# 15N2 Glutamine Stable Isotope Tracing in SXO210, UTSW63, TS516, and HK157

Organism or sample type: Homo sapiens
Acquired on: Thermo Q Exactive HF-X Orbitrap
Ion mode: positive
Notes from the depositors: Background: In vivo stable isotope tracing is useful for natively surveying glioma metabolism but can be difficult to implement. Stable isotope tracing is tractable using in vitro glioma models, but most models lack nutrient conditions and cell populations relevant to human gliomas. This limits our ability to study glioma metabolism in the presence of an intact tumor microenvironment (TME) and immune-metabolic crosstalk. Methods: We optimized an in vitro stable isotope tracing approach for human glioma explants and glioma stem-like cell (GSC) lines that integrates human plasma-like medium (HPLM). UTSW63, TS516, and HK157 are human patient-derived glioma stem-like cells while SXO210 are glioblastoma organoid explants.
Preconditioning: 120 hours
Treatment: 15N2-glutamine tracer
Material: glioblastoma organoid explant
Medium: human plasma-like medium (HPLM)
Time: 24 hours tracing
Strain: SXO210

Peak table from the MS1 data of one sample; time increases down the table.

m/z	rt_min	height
139.048	4.65	1.7e5
291.083	4.65	9.7e4
249.123	4.65	8.0e4
506.204	4.65	6.0e4
468.388	4.65	5.4e4
266.172	4.65	4.0e4
150.078	4.65	3.8e4
373.097	4.67	9.8e4
365.206	4.67	7.8e4
87.092	4.67	6.9e4
133.086	4.67	5.3e4
150.077	4.67	3.9e4
401.215	4.67	3.8e4
136.048	4.69	1.5e5
72.044	4.69	7.6e4
313.175	4.69	7.4e4
152.022	4.69	5.9e4
102.055	4.69	5.3e4
126.066	4.69	4.9e4
110.060	4.69	4.5e4
83.047	4.69	3.7e4
180.101	4.71	7.0e5
172.132	4.71	3.8e5
124.112	4.71	1.5e5
115.063	4.71	1.3e5
138.066	4.71	8.7e4
454.372	4.71	4.9e4
128.082	4.71	3.6e4
210.109	4.73	5.7e5
115.086	4.73	2.7e5
210.073	4.73	1.6e5
81.070	4.73	1.3e5
226.083	4.73	1.2e5
125.096	4.73	1.1e5
118.064	4.73	1.0e5
191.138	4.73	7.9e4
207.153	4.73	6.7e4
202.143	4.73	5.6e4
291.154	4.73	5.5e4
117.066	4.73	5.5e4
168.113	4.73	5.4e4
178.035	4.73	5.4e4
179.117	4.73	5.3e4
292.226	4.73	5.1e4
252.048	4.73	5.0e4
98.060	4.73	4.8e4
252.170	4.73	3.9e4
186.123	4.75	6.8e5
142.122	4.75	2.8e5
227.124	4.75	2.0e5
297.081	4.75	1.3e5
107.085	4.75	1.2e5
301.186	4.75	1.1e5
332.242	4.75	1.0e5
162.076	4.75	7.5e4
135.080	4.75	5.9e4
558.419	4.75	5.8e4
184.206	4.75	5.8e4
157.097	4.75	4.5e4
105.070	4.75	3.6e4
145.133	4.77	1.8e5
325.153	4.77	1.5e5
234.150	4.77	1.5e5
210.133	4.77	1.3e5
326.279	4.77	1.0e5
360.200	4.77	8.9e4
249.149	4.77	6.5e4
126.074	4.77	6.0e4
226.047	4.77	5.6e4
153.091	4.77	4.9e4
388.252	4.77	4.8e4
114.059	4.77	4.7e4
130.050	4.77	4.0e4
347.334	4.77	3.5e4
114.069	4.79	1.9e5
250.177	4.79	7.8e4
194.084	4.79	4.7e4
250.145	4.81	2.4e5
122.036	4.81	8.2e4
136.087	4.81	7.3e4
397.220	4.81	5.9e4
134.071	4.81	5.4e4
245.113	4.81	4.7e4
87.063	4.81	4.6e4
313.112	4.81	4.5e4
421.172	4.81	4.5e4
271.165	4.81	4.3e4
150.026	4.81	4.1e4
113.107	4.81	3.9e4
209.102	4.81	3.3e4
625.317	4.83	2.7e5
641.291	4.83	1.5e5
139.020	4.83	9.4e4
151.096	4.83	8.4e4
154.044	4.83	7.6e4
423.181	4.83	5.8e4
194.081	4.83	4.6e4
150.078	4.83	3.4e4
139.042	4.83	3.4e4
620.361	4.85	3.0e5
152.047	4.85	2.3e5
187.126	4.85	2.0e5
139.054	4.85	1.5e5
332.169	4.85	1.2e5
212.152	4.85	5.8e4
138.055	4.85	4.1e4
114.091	4.87	7.0e5
235.912	4.87	8.7e4
415.231	4.87	6.9e4
278.210	4.87	6.2e4
246.133	4.87	5.8e4
567.314	4.87	4.4e4
88.050	4.87	4.4e4
229.198	4.87	4.0e4
156.954	4.89	6.2e4
585.325	4.89	4.6e4
246.180	4.91	3.0e5
121.072	4.92	7.6e4
150.116	4.92	5.1e4
190.107	4.92	4.6e4
157.170	4.94	1.6e5
102.066	4.94	6.8e4
376.269	4.94	4.9e4
201.086	4.94	4.5e4
159.112	4.98	9.9e4
261.093	4.98	7.7e4
98.071	4.98	7.4e4
131.165	4.98	3.3e4
126.128	5.00	9.0e4
130.153	5.00	6.3e4
235.128	5.00	5.9e4
120.102	5.00	4.3e4
136.112	5.00	4.2e4
174.185	5.00	3.5e4
386.152	5.00	3.5e4
98.060	5.00	3.3e4
140.143	5.00	3.3e4
146.117	5.02	6.3e5
161.128	5.02	2.4e5
318.226	5.02	1.7e5
125.107	5.02	1.6e5
130.154	5.02	1.4e5
147.113	5.02	7.0e4
130.146	5.02	6.5e4
518.898	5.02	4.6e4
72.081	5.04	2.1e5
100.075	5.04	1.9e5
130.132	5.04	1.7e5
255.143	5.04	1.3e5
166.086	5.04	1.2e5
70.065	5.04	7.2e4
226.191	5.04	6.6e4
144.174	5.04	5.6e4
372.104	5.04	5.1e4
394.352	5.04	4.4e4
162.076	5.06	1.9e5
225.200	5.06	1.8e5
214.099	5.06	7.4e4
192.138	5.06	6.7e4
399.249	5.06	6.3e4
296.101	5.06	4.5e4
442.856	5.06	4.3e4
189.123	5.06	4.3e4
335.278	5.06	3.6e4
228.006	5.06	3.4e4
246.996	5.06	3.3e4
159.027	5.08	1.9e5
277.125	5.08	7.0e4
231.133	5.08	6.0e4
452.320	5.08	5.2e4
221.149	5.08	5.0e4
85.076	5.08	4.9e4
138.049	5.08	4.9e4
76.076	5.08	3.3e4
77.793	5.08	3.3e4
606.346	5.10	1.4e5
124.039	5.10	1.2e5
72.081	5.10	7.2e4
438.377	5.10	5.2e4
388.126	5.10	4.1e4
265.175	5.10	4.1e4
118.076	5.10	3.6e4
117.102	5.12	2.0e5
175.001	5.12	1.2e5
611.302	5.12	7.4e4
208.132	5.12	5.5e4
129.769	5.12	3.6e4
250.177	5.12	3.5e4
117.138	5.14	3.4e5
131.156	5.14	1.0e5
264.195	5.14	7.7e4
290.268	5.14	6.4e4
212.037	5.14	6.2e4
163.096	5.14	5.9e4
272.150	5.14	5.0e4
228.231	5.14	4.8e4
126.055	5.14	4.8e4
115.094	5.14	4.0e4
245.113	5.14	3.9e4
496.418	5.14	3.8e4
